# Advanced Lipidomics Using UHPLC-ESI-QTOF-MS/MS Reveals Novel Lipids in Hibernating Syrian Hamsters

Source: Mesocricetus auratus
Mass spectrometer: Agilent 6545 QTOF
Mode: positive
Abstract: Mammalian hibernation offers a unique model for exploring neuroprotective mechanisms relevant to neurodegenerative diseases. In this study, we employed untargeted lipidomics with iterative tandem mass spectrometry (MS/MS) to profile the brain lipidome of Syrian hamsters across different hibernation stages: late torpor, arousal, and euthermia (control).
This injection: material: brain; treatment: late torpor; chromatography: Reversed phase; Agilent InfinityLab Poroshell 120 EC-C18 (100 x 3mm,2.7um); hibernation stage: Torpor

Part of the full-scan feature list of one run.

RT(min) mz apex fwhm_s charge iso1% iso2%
9.41 1516.127 1.6e3 11 1 92 50
9.41 1149.350 8.8e2 7 2 100 -
9.43 1346.093 3.0e3 10 1 93 38
9.43 1235.336 1.1e3 11 - - -
9.44 834.667 2.7e3 10 - - -
9.44 1256.830 2.0e3 11 1 55 -
9.44 1550.134 2.0e3 14 - - -
9.44 1257.333 1.5e3 11 2 76 -
9.44 1200.329 1.2e3 13 2 74 -
9.44 1573.118 9.6e2 13 1 66 -
9.44 1203.857 9.4e2 6 2 94 -
9.44 917.542 8.8e2 19 - - -
9.46 1542.644 2.3e3 8 1 68 -
9.46 962.567 2.1e3 18 1 55 -
9.46 692.522 1.9e3 13 1 49 -
9.46 906.539 8.5e2 20 - - -
9.46 1310.327 7.6e2 8 2 84 -
9.48 824.556 5.4e3 17 1 43 16
9.48 822.561 4.2e3 15 1 56 -
9.48 876.541 4.1e3 14 2 101 -
9.48 803.562 2.0e3 14 2 98 -
9.48 1199.327 1.3e3 12 2 135 -
9.48 1188.334 1.1e3 11 2 118 -
9.48 886.547 1.1e3 19 - - -
9.48 1236.338 1.0e3 12 - - -
9.49 771.577 3.1e3 12 2 99 -
9.49 1551.136 2.0e3 13 - - -
9.49 1235.835 1.4e3 10 1 49 -
9.49 1256.330 1.4e3 12 - - -
9.49 897.537 7.5e2 15 2 91 -
9.51 840.526 4.8e3 18 - - -
9.51 928.525 3.2e3 19 1 56 -
9.51 877.664 3.2e3 12 1 60 19
9.51 880.550 1.6e3 16 1 63 32
9.51 1572.116 1.1e3 15 - - -
9.51 904.554 8.9e2 17 1 89 -
9.53 757.621 4.3e3 13 1 54 29
9.53 717.575 8.1e2 14 - - -
9.53 918.044 7.7e2 14 - - -
9.54 768.554 4.5e3 12 - - -
9.54 946.571 2.2e3 18 1 50 -
9.54 889.566 2.0e3 19 - - -
9.54 907.538 7.9e2 18 1 76 -
9.56 970.515 3.2e3 19 1 53 23
9.56 930.537 1.3e3 18 - - -
9.56 766.576 1.1e3 13 - - -
9.58 813.544 3.9e3 39 - - -
9.58 787.554 2.3e3 11 1 59 37
9.58 918.541 1.4e3 16 - - -
9.58 759.522 1.4e3 13 - - -
9.58 883.520 9.2e2 21 - - -
9.58 1547.178 7.7e2 10 - - -
9.59 856.505 1.5e3 54 - - -
9.59 774.543 1.3e3 15 1 48 -
9.61 680.480 5.6e3 12 1 48 -
9.61 737.539 3.3e3 13 1 49 -
9.61 765.579 3.2e3 9 - - -
9.61 817.577 1.9e3 42 - - -
9.61 178.124 9.6e2 29 - - -
9.61 747.572 9.3e2 10 - - -
9.63 804.622 4.0e3 11 1 44 -
9.63 1552.133 2.1e3 17 1 88 50
9.63 701.409 1.9e3 9 1 52 -
9.63 708.511 1.4e3 11 - - -
9.63 759.602 1.2e3 7 - - -
9.63 709.514 1.1e3 10 - - -
9.63 938.510 8.5e2 55 - - -
9.63 620.575 7.4e2 13 - - -
9.64 570.545 2.5e3 14 1 43 -
9.66 823.646 1.7e3 14 - - -
9.66 1584.098 7.6e2 6 1 82 -
9.68 816.573 3.7e3 41 - - -
9.68 918.521 1.8e3 11 1 67 24
9.68 878.506 1.3e3 12 1 53 -
9.68 1024.465 1.3e3 13 - - -
9.68 944.513 9.2e2 11 - - -
9.68 857.508 8.5e2 63 - - -
9.69 746.613 3.6e3 11 - - -
9.69 924.581 2.1e3 12 1 55 21
9.71 800.660 5.3e3 12 1 54 18
9.71 782.650 5.0e3 7 1 66 17
9.71 804.666 2.9e3 8 1 50 -
9.73 395.305 5.6e3 13 1 22 11
9.73 409.320 4.7e3 14 1 23 12
9.73 443.305 4.1e3 13 1 32 -
9.73 423.336 3.6e3 14 - - -
9.73 457.321 2.9e3 14 1 35 -
9.73 415.273 1.3e3 13 - - -
9.73 1032.599 1.1e3 14 1 65 -
9.73 605.455 9.2e2 17 - - -
9.73 799.596 8.9e2 10 1 61 -
9.73 1025.468 8.4e2 13 - - -
9.74 950.596 4.8e3 11 1 54 21
9.74 429.289 4.3e3 12 1 27 -
9.74 747.609 3.2e3 12 - - -
9.76 437.352 1.9e3 13 - - -
9.76 741.599 1.2e3 15 - - -
9.76 515.347 7.5e2 12 - - -
9.78 777.596 3.3e3 11 - - -
9.78 771.602 2.5e3 11 1 50 -
9.78 732.593 2.2e3 11 1 37 -
9.78 598.588 2.1e3 9 1 41 -
9.78 424.339 1.1e3 10 - - -
9.78 458.326 9.4e2 12 - - -
9.78 540.532 8.7e2 10 - - -
9.78 711.537 7.9e2 11 - - -
9.79 825.611 3.4e3 8 1 58 19
9.79 804.490 8.4e2 12 - - -
9.81 762.502 5.7e3 12 1 45 13
9.81 812.672 2.1e3 19 1 43 -
9.81 950.448 9.2e2 14 - - -
9.83 844.505 1.4e3 13 1 52 -
9.84 754.618 1.1e3 13 - - -
9.84 129.109 8.0e2 37 - - -
9.86 832.582 3.5e3 11 1 53 -
9.93 758.614 1.4e3 14 1 66 -
9.93 287.208 1.0e3 95 - - -
9.93 750.544 8.4e2 11 - - -
9.94 254.139 8.3e2 76 - - -
9.96 595.588 3.9e3 24 - - -
9.96 780.596 2.2e3 11 1 54 -
9.96 740.604 1.1e3 10 - - -
9.96 102.092 9.8e2 47 - - -
9.96 279.093 8.3e2 116 - - -
9.96 164.924 8.1e2 35 - - -
9.98 726.542 9.2e2 12 1 63 -
10.01 596.591 1.8e3 22 - - -
10.01 539.398 1.2e3 24 - - -
10.01 837.611 8.7e2 17 1 52 -
10.03 533.442 5.9e3 25 1 31 10
10.03 537.535 1.2e3 33 - - -
10.03 517.416 1.1e3 23 - - -
10.04 550.628 3.8e3 18 1 48 13
10.04 755.606 3.4e3 16 1 58 -
10.04 208.133 7.9e2 31 - - -
10.08 739.524 2.9e3 13 - - -
10.08 870.520 1.1e3 14 - - -
10.09 605.550 6.2e3 12 1 47 13
10.09 761.507 1.8e3 11 - - -
10.09 684.202 1.1e3 13 1 69 56
10.09 762.642 8.4e2 10 - - -
10.11 788.517 3.5e3 14 1 47 -
10.11 717.543 1.6e3 13 - - -
10.11 553.370 1.1e3 22 1 38 -
10.13 516.417 4.0e3 25 - - -
10.13 836.615 9.2e2 18 - - -
10.14 737.555 1.1e3 16 - - -
10.16 777.646 2.3e3 11 1 52 -
10.16 806.644 1.8e3 14 1 57 -
10.16 574.514 1.8e3 8 1 38 -
10.16 794.612 1.0e3 23 1 67 -
10.16 171.156 7.7e2 55 - - -
10.16 920.515 7.4e2 17 - - -
10.18 784.665 3.4e3 12 1 54 20
10.18 894.520 1.8e3 14 1 59 -
10.18 773.626 1.2e3 16 - - -
10.18 165.055 9.3e2 95 - - -
10.18 897.496 7.4e2 13 1 58 -
10.19 844.653 4.4e3 10 1 57 17
10.19 395.305 3.5e3 12 1 25 -
10.19 409.320 3.1e3 11 1 30 -
10.19 423.337 2.4e3 12 - - -
10.19 552.535 1.6e3 12 1 45 -
10.19 534.524 1.1e3 11 1 49 -
10.19 908.586 9.1e2 12 1 55 -
10.21 429.289 2.4e3 12 1 27 -
10.21 457.320 1.8e3 12 1 35 -
10.21 437.352 1.2e3 14 - - -
10.21 854.505 1.1e3 13 - - -
10.21 872.628 8.2e2 13 - - -
10.21 250.143 8.0e2 75 - - -
10.21 372.322 7.4e2 46 - - -
10.23 792.671 6.3e3 12 1 60 17
10.23 890.638 6.2e3 11 1 61 -
10.23 801.611 4.9e3 9 1 71 32
10.23 1016.605 1.9e3 11 1 64 26
10.23 599.461 1.4e3 27 - - -
10.23 864.623 9.3e2 15 - - -
10.23 766.654 9.0e2 13 - - -
10.24 148.097 4.8e3 107 - - -
10.24 1000.463 1.2e3 15 - - -
10.24 1122.550 1.0e3 12 1 59 -
10.24 772.626 7.7e2 26 - - -
10.26 498.488 1.3e3 12 1 37 -
10.31 767.605 7.8e2 17 - - -
10.33 624.603 1.0e3 20 - - -
10.34 149.100 7.5e2 40 - - -
10.34 834.606 7.4e2 13 - - -
10.39 813.543 1.1e3 12 - - -
10.41 230.957 1.1e3 49 - - -
10.46 794.570 8.9e2 13 1 67 -
10.48 740.555 8.6e2 15 - - -
10.48 170.998 7.5e2 73 - - -
10.51 806.619 9.5e2 9 1 56 -
10.54 551.503 8.4e2 15 - - -
10.56 309.227 7.9e2 119 - - -
10.57 824.658 2.6e3 11 1 50 17
10.57 313.274 1.4e3 11 - - -
10.57 926.596 1.3e3 12 1 56 -
10.57 178.132 7.6e2 7 - - -
